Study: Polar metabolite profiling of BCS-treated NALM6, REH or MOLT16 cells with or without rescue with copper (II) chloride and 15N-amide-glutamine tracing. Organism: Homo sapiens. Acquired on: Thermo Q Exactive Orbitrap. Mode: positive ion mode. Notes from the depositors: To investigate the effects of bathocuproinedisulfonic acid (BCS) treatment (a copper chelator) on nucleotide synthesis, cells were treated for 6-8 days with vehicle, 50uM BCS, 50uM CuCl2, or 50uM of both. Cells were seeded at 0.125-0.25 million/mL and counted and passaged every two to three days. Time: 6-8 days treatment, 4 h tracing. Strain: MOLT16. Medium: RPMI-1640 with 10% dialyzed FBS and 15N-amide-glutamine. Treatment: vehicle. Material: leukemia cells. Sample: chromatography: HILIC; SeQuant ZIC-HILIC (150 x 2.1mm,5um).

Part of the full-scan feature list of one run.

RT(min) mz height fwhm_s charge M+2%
7.55 173.045 2.1e5 23 - -
7.55 279.070 2.0e5 34 - -
7.55 138.076 1.4e5 19 - -
7.55 499.067 1.4e5 10 - -
7.55 172.133 1.4e5 230 - -
7.55 147.092 1.3e5 15 - -
7.55 788.610 1.2e5 10 - -
7.55 129.092 1.2e5 7 - -
7.55 229.154 1.2e5 7 - -
7.55 380.089 9.2e4 10 - -
7.57 110.071 1.0e6 35 - -
7.57 261.060 4.1e5 40 - -
7.57 428.092 3.6e5 16 - -
7.57 209.045 3.4e5 28 - -
7.57 144.096 3.0e5 12 - -
7.57 155.034 2.3e5 19 - -
7.57 301.031 2.1e5 23 - -
7.57 141.018 1.9e5 26 - -
7.57 113.023 1.7e5 25 - -
7.57 399.069 1.6e5 6 - -
7.60 153.066 4.2e5 19 - -
7.60 86.084 3.0e5 26 - -
7.60 451.119 1.2e5 25 - -
7.62 429.999 1.2e5 12 - -
7.65 327.007 1.4e5 32 - -
7.65 389.030 1.3e5 15 - -
7.65 240.050 1.0e5 21 - -
7.65 91.054 7.8e4 13 - -
7.67 175.090 9.2e4 18 - -
7.70 201.051 7.0e5 15 - -
7.70 86.079 6.9e5 26 - -
7.70 167.129 6.2e5 78 - -
7.70 196.156 2.2e5 44 - -
7.70 302.086 2.0e5 29 - -
7.70 206.140 2.0e5 38 - -
7.70 333.128 1.4e5 50 - -
7.70 389.118 1.3e5 22 - -
7.70 446.980 1.0e5 23 - -
7.72 165.114 9.0e5 109 - -
7.72 285.072 7.0e5 72 - -
7.72 164.056 6.9e5 40 - -
7.72 192.125 5.7e5 98 - -
7.72 194.140 4.6e5 51 - -
7.72 124.100 3.3e5 12 - -
7.72 180.125 3.3e5 78 - -
7.72 88.022 1.7e5 155 - -
7.72 170.045 1.7e5 47 - -
7.72 195.088 1.4e5 16 - -
7.72 150.066 1.2e5 9 - -
7.72 146.093 1.2e5 13 - -
7.72 101.107 1.2e5 22 - -
7.72 421.334 1.2e5 23 - -
7.72 303.117 1.0e5 37 - -
7.72 385.086 9.2e4 16 - -
7.72 210.135 9.2e4 18 - -
7.72 290.099 8.8e4 12 - -
7.74 125.082 7.3e5 54 - -
7.74 296.096 4.1e5 47 - -
7.74 160.133 2.8e5 12 - -
7.74 144.029 1.7e5 72 - -
7.77 122.081 9.2e5 16 - -
7.77 430.090 4.0e5 56 1 -
7.77 252.107 2.9e5 65 - -
7.77 286.054 2.8e5 19 - -
7.77 126.055 2.4e5 31 - -
7.77 234.077 1.8e5 50 - -
7.77 194.066 1.2e5 13 - -
7.77 380.166 1.1e5 6 - -
7.77 224.059 9.4e4 10 - -
7.77 198.186 8.0e4 10 - -
7.79 304.065 9.5e5 43 - -
7.79 246.000 3.1e5 32 - -
7.79 319.112 2.3e5 25 - -
7.79 299.086 1.3e5 26 - -
7.82 318.078 5.2e5 19 - -
7.82 172.072 4.9e5 62 - -
7.82 329.047 2.1e5 19 - -
7.84 317.096 3.1e5 29 - -
7.84 89.035 3.1e5 19 - -
7.84 242.066 2.7e5 18 - -
7.84 288.070 1.5e5 21 - -
7.84 345.091 1.4e5 13 - -
7.84 110.024 1.2e5 24 - -
7.84 257.026 1.1e5 9 - -
7.84 169.072 9.0e4 28 - -
7.87 327.102 6.5e5 28 - -
7.87 400.096 1.8e5 10 - -
7.87 426.124 1.7e5 19 - -
7.87 308.096 1.2e5 29 - -
7.87 168.066 1.2e5 32 - -
7.89 225.072 7.7e5 35 - -
7.89 230.113 5.5e5 19 - -
7.89 260.076 4.5e5 57 - -
7.89 162.040 4.3e5 40 - -
7.89 289.054 3.8e5 22 - -
7.89 112.039 3.8e5 44 - -
7.89 171.040 2.1e5 53 - -
7.89 123.041 2.0e5 56 - -
7.89 164.067 1.8e5 60 - -
7.89 194.118 1.4e5 21 - -
7.89 231.061 1.3e5 16 - -
7.89 380.117 1.1e5 13 - -
7.92 229.081 9.2e5 18 - -
7.92 236.014 5.1e5 31 - -
7.92 296.071 1.8e5 25 - -
7.92 308.068 1.4e5 21 - -
7.92 222.061 1.4e5 19 - -
7.94 721.503 1.7e5 26 - -
7.94 377.165 8.9e4 12 - -
7.97 236.076 7.4e5 18 - -
7.97 168.077 6.6e5 16 - -
7.97 359.107 5.8e5 18 - -
7.97 145.100 4.5e5 6 - -
7.97 205.082 2.3e5 21 - -
7.97 311.107 1.8e5 25 - -
7.97 200.056 1.3e5 54 - -
7.97 761.581 1.3e5 48 - -
7.97 194.085 1.2e5 13 - -
7.97 207.061 1.2e5 22 - -
7.97 176.056 1.1e5 15 - -
7.97 431.093 1.0e5 13 - -
7.97 128.143 1.0e5 10 - -
7.99 147.029 7.5e5 31 - -
7.99 248.076 6.4e5 38 - -
7.99 144.066 3.3e5 43 - -
7.99 328.021 1.5e5 19 - -
7.99 379.085 1.4e5 15 - -
7.99 191.038 1.3e5 32 - -
7.99 663.452 9.9e4 28 - -
8.01 403.097 4.5e5 29 - -
8.01 346.086 1.7e5 10 - -
8.01 204.050 1.5e5 29 - -
8.01 329.096 1.1e5 18 - -
8.01 160.024 1.1e5 19 - -
8.04 525.147 4.4e5 13 - -
8.04 448.119 1.7e5 7 - -
8.04 370.073 1.2e5 9 - -
8.06 132.077 9.2e4 19 - -
8.09 261.107 4.4e5 19 - -
8.09 348.091 3.3e5 23 - -
8.09 417.113 3.3e5 16 - -
8.09 367.016 2.8e5 9 - -
8.09 268.102 1.4e5 15 - -
8.09 422.031 1.3e5 7 - -
8.09 228.232 9.2e4 12 - -
8.11 172.067 8.9e5 9 - -
8.11 162.076 7.1e5 40 - -
8.11 149.027 5.7e5 10 - -
8.11 245.076 4.9e5 28 - -
8.11 304.113 3.1e5 41 - -
8.11 286.102 2.5e5 26 - -
8.11 154.990 2.4e5 54 - -
8.11 384.091 2.1e5 13 - -
8.11 291.118 1.3e5 47 - -
8.11 526.150 1.3e5 9 - -
8.11 150.128 1.2e5 24 - -
8.11 227.183 1.2e5 31 - -
8.11 247.129 1.0e5 15 - -
8.14 256.045 7.3e5 22 - -
8.14 230.065 4.3e5 23 - -
8.14 124.051 3.4e5 37 - -
8.14 307.039 2.7e5 9 - -
8.14 810.128 2.3e5 13 - -
8.14 229.062 1.6e5 7 - -
8.14 107.060 1.2e5 12 - -
8.14 147.092 1.1e5 29 - -
8.14 138.086 8.6e4 10 - -
8.16 124.093 2.8e5 51 - -
8.19 124.082 7.0e5 29 - -
8.19 155.129 4.8e5 100 - -
8.19 164.101 1.7e5 51 - -
8.19 97.040 1.2e5 15 - -
8.21 123.055 6.6e5 18 - -
8.21 216.050 4.0e5 15 - -
8.21 149.035 3.8e5 15 - -
8.21 192.040 3.0e5 26 - -
8.21 135.081 2.5e5 6 - -
8.21 375.082 2.1e5 9 - -
8.21 109.040 2.0e5 12 - -
8.21 186.053 1.9e5 6 - -
8.21 200.184 1.5e5 274 - -
8.23 191.103 7.6e5 6 - -
8.23 214.071 6.5e5 19 - -
8.23 262.091 4.9e5 32 - -
8.23 292.113 4.7e5 13 - -
8.23 204.064 3.4e5 13 - -
8.23 164.082 2.5e5 26 - -
8.23 243.047 2.2e5 15 - -
8.23 195.088 1.6e5 35 - -
8.23 171.088 1.6e5 40 - -
8.23 152.034 1.5e5 90 - -
8.23 232.093 1.4e5 29 - -
8.23 151.050 1.4e5 18 - -
8.23 154.061 1.2e5 35 - -
8.23 128.107 1.2e5 46 - -
8.23 199.145 1.1e5 38 - -
8.26 235.092 6.4e5 16 - -
8.26 203.058 4.2e5 10 - -
8.26 271.092 2.9e5 25 - -
8.26 180.087 2.5e5 15 - -
8.26 347.088 2.2e5 7 - -
8.26 98.068 1.8e5 20 - -
8.26 237.108 1.7e5 22 - -
8.26 130.061 1.6e5 88 - -
8.26 421.334 1.5e5 19 - -
8.26 269.076 1.4e5 9 - -
8.26 279.118 1.3e5 9 - -
8.26 196.043 1.2e5 18 - -
8.28 160.061 5.4e5 13 - -
8.28 247.057 4.5e5 10 - -
8.28 192.042 4.5e5 23 - -
8.28 500.106 4.2e5 12 - -
8.28 295.112 3.2e5 21 - -
8.28 305.001 2.5e5 15 - -
8.28 269.039 1.6e5 7 - -
8.28 185.045 1.5e5 12 - -
8.28 405.112 1.5e5 37 - -
8.28 290.098 1.5e5 21 - -
8.28 274.091 1.4e5 40 - -
8.31 76.039 3.3e5 10 - -
8.31 135.080 2.6e5 22 - -
8.31 399.086 1.8e5 22 - -
8.31 255.043 1.7e5 12 - -
8.31 163.112 1.4e5 53 - -
8.31 327.007 1.3e5 15 - -
8.33 236.076 9.4e5 12 - -
8.33 130.050 8.9e5 53 - -
8.33 128.082 6.7e5 107 - -
8.33 190.071 4.0e5 23 - -
8.33 213.098 3.6e5 92 - -
8.33 353.086 3.3e5 12 - -
8.33 199.072 3.2e5 10 - -
8.33 286.065 2.6e5 22 - -
8.33 254.095 2.5e5 70 - -
8.33 280.101 1.8e5 54 - -
8.33 209.003 1.7e5 12 - -
8.33 191.093 1.4e5 21 - -
8.33 335.107 1.3e5 18 - -
8.33 133.061 1.3e5 16 - -
8.33 227.183 1.3e5 13 - -
8.33 163.050 1.2e5 6 - -
8.33 378.101 1.1e5 37 - -
8.33 308.096 9.7e4 13 - -
8.36 326.087 9.7e5 10 - -
8.36 331.043 7.7e5 10 - -
8.36 309.064 7.4e5 18 - -
8.36 84.044 6.6e5 47 - -
8.36 210.061 6.3e5 26 - -
8.36 303.048 6.1e5 9 - -
8.36 315.079 4.6e5 16 - -
8.36 298.093 3.9e5 12 - -
8.36 325.091 3.1e5 4 - -
8.36 262.102 2.5e5 16 - -
8.36 300.993 2.5e5 9 - -
8.36 181.060 1.8e5 16 - -
8.36 177.051 1.7e5 7 - -
8.36 291.081 1.7e5 23 - -
8.36 272.075 1.3e5 13 - -
8.36 163.133 1.2e5 13 - -
8.38 266.086 4.5e5 35 - -
8.38 208.082 3.3e5 25 - -
8.38 143.045 3.1e5 16 - -
8.38 319.123 2.3e5 12 - -
8.38 193.048 2.2e5 18 - -
8.38 234.061 1.9e5 15 - -
8.38 107.061 1.5e5 19 - -
8.38 307.112 1.4e5 37 - -
8.38 170.118 1.1e5 18 - -
8.41 234.097 2.8e5 46 - -
8.41 277.128 2.6e5 13 - -
8.41 223.092 2.2e5 23 - -
8.43 277.102 4.2e5 29 - -
8.43 98.068 2.5e5 16 - -
8.43 463.119 2.1e5 16 - -
8.43 152.101 1.9e5 78 - -
8.43 332.096 1.4e5 10 - -
8.43 301.102 1.4e5 13 - -
8.43 241.082 1.3e5 24 - -
8.43 200.184 1.3e5 6 - -
8.43 444.378 9.7e4 9 - -
8.45 359.071 5.3e5 13 - -
8.45 321.091 3.9e5 35 - -
8.45 142.050 3.5e5 29 - -
8.45 227.066 2.8e5 18 - -
8.45 333.092 2.8e5 34 - -
8.45 140.034 2.7e5 31 - -
8.45 261.071 2.5e5 21 - -
8.45 214.091 2.2e5 89 - -
8.45 216.087 2.1e5 25 - -
8.45 319.112 1.9e5 18 - -
8.45 397.072 1.7e5 9 - -
8.45 346.123 1.5e5 16 - -
8.45 100.083 1.3e5 19 - -
8.45 320.096 1.2e5 26 - -
8.45 381.053 9.4e4 10 - -
8.48 97.064 6.9e5 19 - -
8.48 99.068 6.2e5 18 - -
8.48 98.048 4.8e5 29 - -
8.48 121.064 3.4e5 16 - -
8.48 96.068 2.6e5 26 - -
8.48 115.050 2.1e5 62 - -
8.48 231.030 1.2e5 12 - -
8.48 194.085 1.1e5 10 - -
8.50 156.113 3.0e5 37 - -
8.50 204.050 3.0e5 19 - -
8.50 146.045 2.6e5 29 - -
8.50 265.102 2.5e5 31 - -
8.50 70.065 1.0e5 10 - -
8.53 319.075 9.9e5 10 - -
8.53 232.042 8.5e5 13 - -
8.53 231.097 8.4e5 18 - -
8.53 147.029 8.4e5 13 - -
8.53 166.071 7.3e5 28 - -
8.53 191.067 6.9e5 35 - -
8.53 201.087 6.8e5 19 - -
8.53 238.092 6.7e5 15 - -
8.53 114.103 5.3e5 10 - -
8.53 214.032 5.2e5 25 - -
8.53 264.071 4.8e5 15 - -
8.53 150.076 4.5e5 19 - -
8.53 140.118 4.2e5 40 - -
8.53 288.070 3.3e5 13 - -
8.53 268.102 3.3e5 31 - -
8.53 469.038 2.7e5 9 - -
8.53 295.084 2.4e5 41 - -
8.53 316.063 2.4e5 21 - -
8.53 195.062 2.2e5 57 - -
8.53 291.051 2.2e5 7 - -
8.53 294.100 2.0e5 29 - -
8.53 336.072 1.9e5 22 - -
8.53 189.051 1.6e5 15 - -
8.53 243.060 1.5e5 9 - -
8.53 186.040 1.5e5 10 - -
8.53 347.057 1.3e5 22 - -
8.53 313.032 1.3e5 6 - -
8.53 147.040 1.3e5 9 - -
8.53 118.050 1.2e5 10 - -
8.53 136.051 1.1e5 12 - -
8.53 341.027 9.8e4 9 - -
8.53 233.151 9.5e4 7 - -
8.53 290.240 9.3e4 52 - -
8.55 188.056 4.3e5 12 - -
8.55 346.056 2.5e5 10 - -
8.55 337.030 2.0e5 7 - -
8.55 129.018 2.0e5 10 - -
8.55 158.045 1.7e5 51 - -
8.55 302.097 1.6e5 15 - -
8.55 176.106 1.3e5 10 - -
8.55 354.102 1.3e5 10 - -
8.55 401.067 1.2e5 16 - -
8.55 231.061 1.2e5 12 - -
8.55 286.054 1.1e5 18 - -
8.55 323.107 1.1e5 12 - -
8.58 111.067 6.5e5 31 - -
8.58 98.074 3.4e5 15 - -
8.58 175.072 2.7e5 9 - -
8.58 176.056 2.0e5 26 - -
8.58 82.053 2.0e5 84 - -
8.58 175.090 9.4e4 24 - -
8.60 194.066 9.6e5 16 - -
8.60 104.071 8.0e5 16 - -
8.60 181.109 5.6e5 47 - -
8.60 209.077 5.0e5 16 - -
8.60 206.066 4.2e5 10 - -
8.60 126.094 4.1e5 29 - -
8.60 98.075 2.7e5 15 - -
8.60 364.067 2.6e5 12 - -
8.60 342.042 1.9e5 7 - -
8.60 179.112 1.7e5 22 - -
8.60 308.077 1.6e5 7 - -
8.60 162.090 1.4e5 22 - -
8.60 109.063 1.2e5 18 - -
8.63 107.066 5.2e5 12 - -
8.63 161.082 4.7e5 47 - -
8.63 340.045 3.9e5 12 - -
8.63 336.052 2.8e5 9 - -
8.63 168.113 2.5e5 19 - -
8.63 444.055 1.9e5 13 - -
8.63 170.129 1.7e5 46 - -
8.63 189.114 1.4e5 21 - -
8.65 717.057 8.1e5 9 - -
8.65 709.069 6.8e5 12 - -
8.65 132.076 6.3e5 9 - -
8.65 338.049 6.2e5 9 - -
8.65 719.054 3.3e5 13 - -
8.65 179.129 2.9e5 54 - -
8.65 98.068 2.8e5 18 - -
8.65 349.123 2.8e5 7 - -
8.65 446.052 2.6e5 15 - -
8.65 123.092 2.1e5 22 - -
8.65 157.109 2.0e5 62 - -
8.65 210.135 1.9e5 53 - -
8.65 448.049 1.9e5 7 - -
8.65 196.156 1.8e5 38 - -
8.65 179.041 1.8e5 7 - -
8.65 135.080 1.7e5 15 - -
8.65 174.998 1.4e5 7 - -
8.65 197.140 1.3e5 37 - -
8.65 243.135 1.2e5 16 - -
8.65 184.061 1.0e5 24 - -
